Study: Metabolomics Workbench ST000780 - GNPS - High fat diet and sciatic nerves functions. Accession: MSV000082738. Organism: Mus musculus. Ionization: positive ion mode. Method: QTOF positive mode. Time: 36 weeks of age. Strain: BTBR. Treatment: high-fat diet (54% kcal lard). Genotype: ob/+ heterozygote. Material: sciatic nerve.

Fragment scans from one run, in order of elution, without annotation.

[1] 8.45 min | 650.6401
252.267: 4
264.268: 44
282.277: 7
614.620: 10
632.631: 100
650.641: 50

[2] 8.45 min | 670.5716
264.263: 9
267.292: 3
268.296: 7
284.294: 6
285.302: 4
339.291: 5
385.276: 56
579.494: 3
579.537: 31
606.614: 7
634.630: 9
635.595: 9
652.651: 100
653.540: 4

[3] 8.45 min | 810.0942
184.072: 49
264.266: 39
390.270: 10
392.293: 51
419.350: 100
421.372: 59
494.405: 11
578.513: 12
630.626: 28
648.610: 8
662.610: 89
668.599: 17
669.607: 68
669.635: 25
750.591: 13
774.714: 54
792.663: 78
794.681: 14

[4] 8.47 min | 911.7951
264.267: 10
492.370: 6
493.372: 8
614.620: 11
632.628: 36
650.642: 6
794.682: 100
812.691: 54
851.642: 7
911.791: 51

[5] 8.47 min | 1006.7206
116.966: 2
195.035: 29
264.268: 4
393.224: 1
614.617: 3
632.633: 15
794.684: 45
812.699: 16
1006.719: 100

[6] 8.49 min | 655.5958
59.063: 40
339.287: 2
341.303: 2
355.283: 5
356.286: 7
381.298: 10
382.303: 13
383.315: 5
384.315: 7
409.331: 3
410.330: 4
550.486: 18
578.518: 6
655.587: 100

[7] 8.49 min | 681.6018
59.062: 23
264.268: 7
265.270: 9
341.304: 11
381.298: 96
382.301: 100
384.319: 6
408.315: 6
409.330: 41
410.334: 59
548.476: 16
575.493: 9
576.505: 80
604.537: 42
645.640: 11
663.642: 52
664.454: 20
664.553: 9

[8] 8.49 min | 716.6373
267.269: 3
341.303: 25
415.339: 22
607.563: 14
681.600: 100
699.607: 9
716.636: 40

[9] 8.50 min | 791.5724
116.967: 5
184.073: 10
195.035: 100
594.587: 5
606.551: 14
612.595: 3
791.563: 17

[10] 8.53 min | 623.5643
264.268: 26
265.271: 22
282.278: 4
283.285: 4
339.288: 28
340.292: 43
341.305: 4
575.590: 3
587.593: 10
605.604: 100

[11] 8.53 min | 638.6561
59.062: 18
264.266: 2
265.266: 2
267.271: 1
268.308: 2
283.273: 1
337.270: 9
339.289: 23
340.288: 2
341.303: 7
580.600: 4
603.528: 38
620.597: 3
620.629: 5
621.329: 1
621.521: 1
638.656: 100

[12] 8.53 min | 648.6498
252.268: 6
264.269: 54
282.279: 10
600.605: 4
612.606: 15
630.615: 100

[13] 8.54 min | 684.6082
59.063: 3
88.076: 25
264.270: 20
282.277: 4
339.299: 2
384.314: 1
411.333: 5
412.350: 1
413.345: 3
467.372: 1
551.502: 1
578.513: 2
579.491: 2
579.523: 2
648.615: 1
649.552: 3
666.641: 9
684.613: 100

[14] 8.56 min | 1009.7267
184.073: 13
815.696: 100
1009.726: 23

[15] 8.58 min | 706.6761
59.063: 12
184.072: 9
263.237: 4
407.315: 43
409.331: 65
421.330: 5
435.346: 35
573.485: 40
587.491: 3
601.517: 40
630.612: 3
648.627: 3
689.569: 12
706.678: 100

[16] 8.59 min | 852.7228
184.074: 4
425.397: 10
493.387: 35
603.533: 10
669.575: 5
672.665: 6
711.626: 100
793.565: 7
817.689: 9
834.714: 15

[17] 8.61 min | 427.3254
71.084: 1
86.100: 2
104.108: 3
118.921: 2
136.936: 2
162.946: 18
180.955: 2
222.013: 1
222.021: 3
240.034: 3
264.269: 10
274.255: 2
295.204: 1
324.326: 4
344.977: 3
418.324: 30
418.825: 2
427.329: 100

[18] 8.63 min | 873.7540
184.074: 26
292.300: 4
658.644: 14
676.658: 18
688.629: 8
694.669: 4
815.697: 100
838.709: 52
856.720: 30

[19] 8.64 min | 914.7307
184.073: 10
653.662: 6
809.705: 8
815.704: 14
827.713: 4
838.715: 4
856.673: 100

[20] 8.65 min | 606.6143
266.284: 25
284.295: 5
340.357: 9
412.425: 1
588.606: 31
606.614: 100

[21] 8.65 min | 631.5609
203.179: 5
262.253: 9
263.257: 6
264.278: 5
269.227: 12
287.237: 17
328.287: 3
329.296: 4
330.301: 3
340.349: 3
342.299: 4
343.313: 3
361.279: 12
363.290: 7
596.555: 36
613.549: 17
614.576: 5
631.563: 100

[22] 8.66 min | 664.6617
59.063: 17
264.269: 17
282.276: 3
341.300: 2
363.279: 2
549.487: 3
606.617: 3
628.637: 6
629.543: 6
646.650: 52
664.666: 100

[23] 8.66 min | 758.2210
147.063: 2
184.072: 4
207.038: 1
221.086: 4
266.999: 1
281.051: 15
295.108: 2
299.063: 1
326.964: 2
341.021: 7
355.074: 4
359.026: 1
367.321: 1
415.038: 6
420.327: 3
429.092: 8
503.108: 12
758.216: 100

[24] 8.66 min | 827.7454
264.269: 14
265.273: 9
629.641: 14
646.647: 8
647.651: 42
665.661: 6
809.701: 100

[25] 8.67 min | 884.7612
59.063: 2
195.036: 2
264.269: 1
339.289: 5
423.382: 5
628.626: 1
646.647: 6
658.645: 2
676.663: 1
686.663: 1
687.626: 10
704.679: 1
705.637: 4
808.698: 14
825.561: 1
826.710: 5
866.729: 4
884.759: 100

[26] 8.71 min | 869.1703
146.981: 4
184.073: 65
663.613: 5
683.585: 9
684.598: 13
685.602: 22
688.636: 5
709.610: 7
807.589: 14
808.588: 11
809.586: 22
833.588: 8
834.588: 6
844.674: 77
845.678: 66
866.656: 100
867.660: 89
869.179: 49

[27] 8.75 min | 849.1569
184.073: 14
185.079: 4
186.078: 4
504.348: 3
549.415: 2
562.422: 2
614.629: 2
661.607: 3
662.616: 2
663.621: 5
669.669: 2
679.000: 2
790.651: 2
819.622: 3
844.665: 4
845.678: 5
846.688: 2
849.161: 100

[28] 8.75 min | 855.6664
184.074: 19
683.591: 8
714.643: 9
807.587: 14
839.695: 5
844.676: 100
845.686: 5
855.669: 56

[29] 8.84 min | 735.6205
59.063: 17
184.074: 30
185.077: 4
282.279: 22
339.289: 21
618.630: 1
700.522: 3
718.539: 16
733.227: 2
735.620: 100

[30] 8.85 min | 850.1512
184.070: 100
185.081: 32
187.082: 42
550.398: 63
556.344: 33
562.432: 77
577.505: 39
590.451: 39
632.637: 76
634.653: 39
661.616: 42
662.597: 34
664.616: 66
667.628: 48
796.597: 33
807.597: 44
814.676: 26
820.157: 35

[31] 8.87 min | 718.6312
145.101: 3
184.073: 12
282.278: 47
285.285: 2
315.270: 2
339.285: 39
341.304: 48
343.298: 13
369.330: 3
399.331: 3
417.337: 46
577.516: 33
578.527: 2
603.534: 23
683.591: 48
701.603: 68
718.632: 100

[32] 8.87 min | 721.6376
263.238: 3
421.330: 39
422.333: 54
423.345: 38
424.349: 48
601.518: 16
602.520: 100
648.560: 3
704.585: 13

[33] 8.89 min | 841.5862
184.074: 8
217.018: 8
264.268: 12
265.271: 7
643.656: 11
647.554: 14
660.664: 6
661.664: 37
679.675: 5
823.717: 100
841.578: 13

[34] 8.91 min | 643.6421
267.268: 5
268.272: 5
341.303: 51
342.307: 52
606.623: 7
607.563: 17
608.564: 100
609.604: 11
609.630: 5
609.972: 8
610.016: 4
610.181: 15
610.372: 16
610.559: 10
626.577: 7

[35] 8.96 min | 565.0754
195.035: 25
268.946: 4
310.998: 5
329.008: 11
371.054: 100
565.080: 7

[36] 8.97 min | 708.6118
265.252: 4
409.330: 100
411.346: 12
435.346: 15
437.362: 3
575.502: 18
603.533: 64
691.584: 4
708.609: 58

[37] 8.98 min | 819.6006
116.968: 5
184.073: 13
195.036: 100
761.589: 3

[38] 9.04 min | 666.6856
59.063: 18
133.087: 3
177.113: 1
264.267: 2
265.177: 2
311.291: 2
341.304: 3
367.321: 4
381.302: 3
395.315: 3
395.367: 2
408.305: 1
551.501: 12
630.625: 6
631.538: 3
631.578: 3
648.612: 8
666.685: 100

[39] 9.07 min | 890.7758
311.260: 3
337.274: 5
339.289: 6
573.487: 14
575.501: 35
591.493: 16
593.509: 8
599.495: 2
601.517: 28
617.512: 4
619.527: 11
705.663: 3
832.675: 9
855.737: 70
873.750: 32
890.769: 100

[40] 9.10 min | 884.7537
184.073: 68
292.298: 3
320.329: 8
674.683: 4
686.678: 33
688.697: 4
704.685: 40
866.738: 100
867.706: 4
872.700: 4

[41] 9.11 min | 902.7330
184.074: 9
717.675: 7
844.676: 100
867.737: 12
902.737: 45

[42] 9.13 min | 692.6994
59.063: 13
577.516: 41
616.616: 2
621.573: 1
634.646: 3
692.695: 100

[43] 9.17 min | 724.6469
421.330: 4
422.338: 7
423.346: 43
424.350: 84
425.354: 67
426.366: 6
427.372: 5
603.537: 4
604.536: 28
605.540: 100
707.611: 7

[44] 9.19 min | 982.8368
264.269: 5
546.522: 14
564.536: 10
788.612: 10
964.811: 100
982.824: 31

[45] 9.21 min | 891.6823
504.343: 7
573.487: 6
574.490: 11
575.503: 6
576.505: 12
578.524: 2
590.452: 7
599.504: 3
600.504: 6
601.514: 6
602.518: 13
689.641: 3
707.499: 4
838.729: 2
856.742: 41
872.708: 6
874.750: 6
891.682: 100

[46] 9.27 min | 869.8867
184.073: 63
217.018: 7
613.482: 6
640.627: 6
664.630: 6
675.589: 12
683.597: 7
686.612: 13
711.625: 6
807.590: 10
810.604: 22
835.619: 9
844.676: 67
845.683: 19
851.747: 7
865.712: 8
866.659: 100
867.662: 26

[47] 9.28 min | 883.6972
184.074: 11
711.625: 7
835.618: 13
872.708: 100
873.712: 5
883.698: 22

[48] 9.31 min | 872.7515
86.098: 4
125.000: 10
184.073: 100
184.851: 5
184.962: 6
185.069: 5
185.168: 4
504.341: 4
608.462: 11
689.640: 4
869.908: 33

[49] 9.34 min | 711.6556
59.063: 36
409.331: 48
410.334: 66
411.347: 54
412.351: 62
424.353: 5
437.356: 19
438.367: 29
466.395: 3
524.473: 4
577.519: 9
578.522: 44
592.549: 10
605.546: 15
606.555: 100
693.683: 7

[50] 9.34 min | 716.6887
59.063: 27
339.293: 1
341.288: 1
575.511: 1
575.539: 1
601.498: 1
627.271: 1
714.415: 1
716.687: 100

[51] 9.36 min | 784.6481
184.074: 12
264.267: 29
321.213: 8
337.243: 8
440.336: 4
504.344: 14
586.597: 14
590.452: 35
601.502: 4
604.603: 47
622.613: 7
696.577: 9
702.606: 11
724.518: 3
725.500: 13
766.654: 100
767.581: 3
782.142: 3

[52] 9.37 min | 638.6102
268.300: 33
269.301: 29
270.309: 19
286.309: 6
287.310: 5
337.272: 4
339.286: 11
339.299: 8
368.387: 12
369.387: 7
370.391: 11
400.368: 7
603.527: 38
603.616: 4
620.663: 100
621.540: 6
636.589: 4
638.613: 59

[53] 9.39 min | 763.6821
184.073: 30
463.378: 35
464.381: 65
465.392: 67
466.397: 100
489.394: 25
490.397: 41
491.408: 47
492.411: 78
520.443: 21
547.469: 25
548.474: 63
573.486: 22
574.489: 84
575.503: 26
576.505: 80
602.522: 75
746.631: 29

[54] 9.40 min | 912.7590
543.317: 5
595.479: 3
599.502: 10
601.516: 14
613.481: 16
615.496: 21
617.518: 3
630.342: 3
714.713: 9
732.724: 11
825.560: 14
853.588: 13
872.711: 3
877.739: 6
894.672: 3
894.773: 29
895.736: 26
912.752: 100

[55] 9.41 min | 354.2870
59.052: 16
87.045: 7
101.098: 2
103.077: 40
116.969: 3
119.068: 4
148.892: 2
163.129: 3
175.132: 24
195.039: 4
217.186: 4
232.984: 6
233.988: 12
291.189: 2
294.012: 4
319.266: 5
337.253: 11
354.288: 100

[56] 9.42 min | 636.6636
268.300: 19
286.309: 3
337.275: 1
368.388: 8
601.535: 1
618.651: 25
634.620: 1
634.641: 1
636.662: 100

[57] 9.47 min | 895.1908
146.982: 11
576.505: 7
577.511: 10
578.525: 3
579.520: 4
602.522: 4
603.527: 8
604.538: 4
605.542: 4
689.641: 23
690.645: 7
711.623: 72
712.625: 25
835.615: 100
836.617: 51
859.758: 10
891.820: 4
895.190: 51

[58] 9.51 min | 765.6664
59.063: 7
466.405: 3
491.402: 2
492.407: 1
493.420: 8
493.440: 2
494.428: 15
519.443: 2
520.446: 3
522.461: 2
547.474: 4
548.470: 8
551.493: 2
576.508: 4
606.528: 2
624.512: 2
707.540: 2
765.674: 100

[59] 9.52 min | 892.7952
573.485: 8
575.501: 87
577.516: 48
579.528: 3
591.490: 3
592.500: 6
593.506: 10
601.517: 59
603.532: 70
605.544: 5
618.515: 3
619.522: 8
709.606: 3
833.599: 5
839.744: 5
857.756: 79
875.765: 21
892.788: 100

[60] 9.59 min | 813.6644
184.074: 100
197.081: 40
198.085: 9
237.112: 4
264.269: 6
265.274: 4
615.627: 5
633.633: 18
651.642: 4
778.620: 5
795.686: 53
796.626: 40

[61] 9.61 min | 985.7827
59.063: 3
184.073: 2
195.035: 3
504.347: 4
590.461: 2
617.289: 2
689.640: 3
790.634: 1
791.614: 3
791.690: 2
850.638: 1
867.723: 3
886.724: 17
895.697: 2
898.730: 2
925.624: 6
925.679: 1
985.782: 100

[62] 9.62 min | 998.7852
100.114: 3
287.144: 1
379.279: 1
381.299: 1
383.242: 3
428.315: 1
463.374: 2
465.395: 2
491.369: 2
493.385: 6
495.404: 2
509.386: 3
603.533: 1
605.556: 2
635.485: 1
840.651: 2
980.864: 14
998.787: 100

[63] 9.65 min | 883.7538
59.063: 11
184.073: 11
574.495: 3
612.460: 5
711.626: 8
795.641: 4
835.617: 11
848.684: 4
866.693: 32
872.708: 100
873.696: 7
873.728: 5

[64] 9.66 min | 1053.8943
264.267: 4
574.556: 5
592.560: 5
602.587: 4
856.809: 16
859.698: 17
977.865: 4
1018.855: 100
1035.889: 11
1036.866: 41
1053.902: 98

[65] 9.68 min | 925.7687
654.481: 11
656.497: 12
725.570: 11
731.641: 14
738.579: 18
740.592: 25
766.610: 13
767.578: 26
768.592: 6
769.594: 100
779.619: 19
780.621: 49
781.638: 15
783.573: 14
795.619: 16
811.598: 8
825.620: 63
879.703: 54

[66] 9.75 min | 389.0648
116.968: 29
134.978: 4
195.036: 100
371.055: 18
389.066: 5

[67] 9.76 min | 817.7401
517.423: 22
518.429: 38
519.440: 62
520.443: 100
522.459: 32
545.456: 43
546.459: 85
547.471: 21
548.475: 43
571.470: 19
572.475: 47
573.487: 39
574.491: 83
576.506: 28
600.505: 44
601.518: 26
602.521: 74
800.681: 61

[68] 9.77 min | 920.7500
465.358: 3
467.373: 5
491.371: 7
493.388: 3
575.501: 15
577.522: 3
601.521: 9
603.533: 25
605.545: 8
620.530: 3
621.537: 4
735.631: 4
757.631: 4
764.640: 5
775.667: 6
885.788: 11
903.801: 4
920.754: 100

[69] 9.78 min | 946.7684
262.229: 2
491.371: 15
493.387: 13
501.393: 6
503.407: 6
505.424: 4
599.505: 3
600.510: 2
601.517: 25
603.531: 3
677.556: 2
746.624: 2
761.649: 8
783.645: 9
789.646: 3
790.653: 9
801.680: 13
946.767: 100

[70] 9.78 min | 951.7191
100.114: 4
184.073: 6
601.517: 4
682.514: 9
751.581: 5
764.576: 4
766.611: 26
794.606: 7
795.608: 100
805.630: 16
806.641: 31
807.648: 13
821.657: 4
839.599: 7
851.638: 48
893.689: 4
905.718: 35
948.684: 4

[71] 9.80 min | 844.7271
184.074: 10
545.453: 10
546.459: 22
547.463: 27
548.474: 15
549.477: 15
571.469: 6
572.474: 21
573.479: 29
574.488: 11
575.493: 14
598.490: 7
599.494: 12
600.505: 8
601.508: 11
809.688: 4
827.700: 30
844.717: 100

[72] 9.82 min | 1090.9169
628.603: 14
646.614: 14
1072.909: 100
1090.912: 55

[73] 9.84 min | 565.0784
116.968: 4
195.037: 31
268.950: 3
310.996: 4
329.008: 12
353.045: 4
371.055: 100
565.077: 8

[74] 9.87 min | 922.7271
465.356: 36
467.373: 69
477.393: 21
479.409: 14
491.369: 29
493.388: 84
503.408: 26
507.375: 37
509.382: 32
575.501: 82
577.518: 100
591.493: 23
603.531: 33
735.633: 19
746.621: 30
766.651: 15
777.680: 52
863.649: 14
